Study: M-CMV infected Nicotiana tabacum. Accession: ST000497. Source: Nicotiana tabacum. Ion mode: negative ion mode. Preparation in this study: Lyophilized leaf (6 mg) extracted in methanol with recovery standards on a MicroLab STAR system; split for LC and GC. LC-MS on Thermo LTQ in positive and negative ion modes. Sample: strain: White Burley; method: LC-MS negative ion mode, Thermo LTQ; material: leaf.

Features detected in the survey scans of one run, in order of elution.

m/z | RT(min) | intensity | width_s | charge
633.9 | 0.68 | 2.2e3 | 8 | -
755.8 | 0.68 | 2.2e3 | 5 | -
737.0 | 0.68 | 2.1e3 | 3 | -
427.0 | 0.68 | 2.1e3 | 8 | -
474.0 | 0.68 | 2.1e3 | 3 | -
693.8 | 0.68 | 2.1e3 | 5 | -
629.0 | 0.68 | 2.0e3 | 6 | -
306.0 | 0.68 | 2.0e3 | 6 | -
859.9 | 0.68 | 2.0e3 | 5 | -
795.9 | 0.68 | 1.9e3 | 5 | -
805.9 | 0.68 | 1.8e3 | 3 | -
656.8 | 0.68 | 1.8e3 | 3 | -
343.0 | 0.68 | 1.7e3 | 5 | -
508.1 | 0.68 | 1.4e3 | 5 | -
701.0 | 0.68 | 1.3e3 | 3 | -
584.2 | 0.68 | 1.2e3 | 3 | -
341.0 | 0.69 | 3.9e3 | 6 | -
107.1 | 0.69 | 3.8e3 | 6 | -
432.1 | 0.69 | 3.7e3 | 2 | -
111.1 | 0.69 | 3.7e3 | 6 | -
426.0 | 0.69 | 3.2e3 | 3 | -
342.0 | 0.69 | 3.2e3 | 5 | -
278.1 | 0.69 | 3.0e3 | 3 | -
150.1 | 0.69 | 2.9e3 | 4 | -
144.3 | 0.69 | 2.7e3 | 5 | -
214.2 | 0.69 | 2.6e3 | 9 | -
770.0 | 0.69 | 2.5e3 | 2 | -
358.9 | 0.69 | 2.3e3 | 12 | -
568.0 | 0.69 | 2.2e3 | 5 | -
684.0 | 0.69 | 2.2e3 | 3 | -
580.9 | 0.69 | 2.1e3 | 5 | -
344.1 | 0.69 | 2.0e3 | 4 | -
778.6 | 0.69 | 1.9e3 | 4 | -
508.9 | 0.69 | 1.9e3 | 4 | -
503.0 | 0.69 | 1.8e3 | 7 | -
507.7 | 0.69 | 1.6e3 | 4 | -
334.0 | 0.69 | 1.5e3 | 9 | -
406.9 | 0.69 | 1.4e3 | 8 | -
504.1 | 0.69 | 1.2e3 | 2 | -
207.0 | 0.70 | 4.5e3 | 6 | -
272.1 | 0.70 | 4.5e3 | 5 | -
266.2 | 0.70 | 2.3e3 | 4 | -
491.1 | 0.70 | 1.9e3 | 4 | -
265.0 | 0.70 | 1.8e3 | 8 | -
481.0 | 0.70 | 1.7e3 | 4 | -
541.0 | 0.70 | 1.7e3 | 4 | -
431.0 | 0.70 | 1.4e3 | 5 | -
642.9 | 0.70 | 1.1e3 | 4 | -
139.1 | 0.70 | 2.5e3 | 3 | -
489.1 | 0.70 | 1.8e3 | 2 | -
379.9 | 0.70 | 1.7e3 | 3 | -
463.0 | 0.70 | 1.7e3 | 4 | -
128.1 | 0.71 | 3.8e3 | 3 | -
321.0 | 0.71 | 3.5e3 | 3 | -
337.0 | 0.71 | 2.7e3 | 6 | -
345.0 | 0.71 | 2.6e3 | 3 | -
304.0 | 0.71 | 2.4e3 | 5 | -
528.0 | 0.71 | 1.5e3 | 3 | -
555.0 | 0.71 | 1.5e3 | 5 | -
530.5 | 0.71 | 1.5e3 | 6 | -
476.1 | 0.71 | 1.4e3 | 5 | -
340.0 | 0.71 | 1.3e3 | 5 | -
556.2 | 0.71 | 1.3e3 | 4 | -
496.9 | 0.71 | 1.3e3 | 6 | -
383.0 | 0.71 | 1.2e3 | 3 | -
452.1 | 0.71 | 1.1e3 | 4 | -
356.2 | 0.72 | 3.2e3 | 3 | -
203.0 | 0.72 | 3.0e3 | 11 | -
416.7 | 0.72 | 2.5e3 | 2 | -
154.1 | 0.72 | 2.3e3 | 3 | -
205.0 | 0.72 | 2.2e3 | 9 | -
202.0 | 0.72 | 1.8e3 | 8 | -
464.7 | 0.72 | 1.7e3 | 2 | -
420.9 | 0.72 | 1.6e3 | 5 | -
538.2 | 0.72 | 1.5e3 | 3 | -
338.1 | 0.72 | 1.5e3 | 6 | -
380.9 | 0.72 | 1.4e3 | 5 | -
543.8 | 0.72 | 1.4e3 | 4 | -
418.0 | 0.72 | 1.4e3 | 8 | -
419.9 | 0.72 | 1.4e3 | 6 | -
454.9 | 0.72 | 1.3e3 | 5 | -
562.6 | 0.72 | 1.3e3 | 3 | -
517.9 | 0.72 | 1.3e3 | 4 | -
466.8 | 0.72 | 1.2e3 | 4 | -
482.0 | 0.72 | 1.2e3 | 3 | -
557.2 | 0.72 | 1.2e3 | 5 | -
520.8 | 0.72 | 1.0e3 | 7 | -
469.8 | 0.72 | 1.0e3 | 4 | -
585.8 | 0.72 | 9.2e2 | 5 | -
663.6 | 0.72 | 8.9e2 | 3 | -
356.9 | 0.73 | 2.6e3 | 4 | -
80.3 | 0.73 | 2.4e3 | 6 | -
438.7 | 0.73 | 2.4e3 | 2 | -
153.0 | 0.73 | 2.3e3 | 5 | -
296.9 | 0.73 | 2.3e3 | 8 | -
155.1 | 0.73 | 2.0e3 | 6 | -
197.0 | 0.73 | 2.0e3 | 8 | -
399.9 | 0.73 | 1.9e3 | 5 | -
460.0 | 0.73 | 1.7e3 | 2 | -
482.8 | 0.73 | 1.6e3 | 6 | -
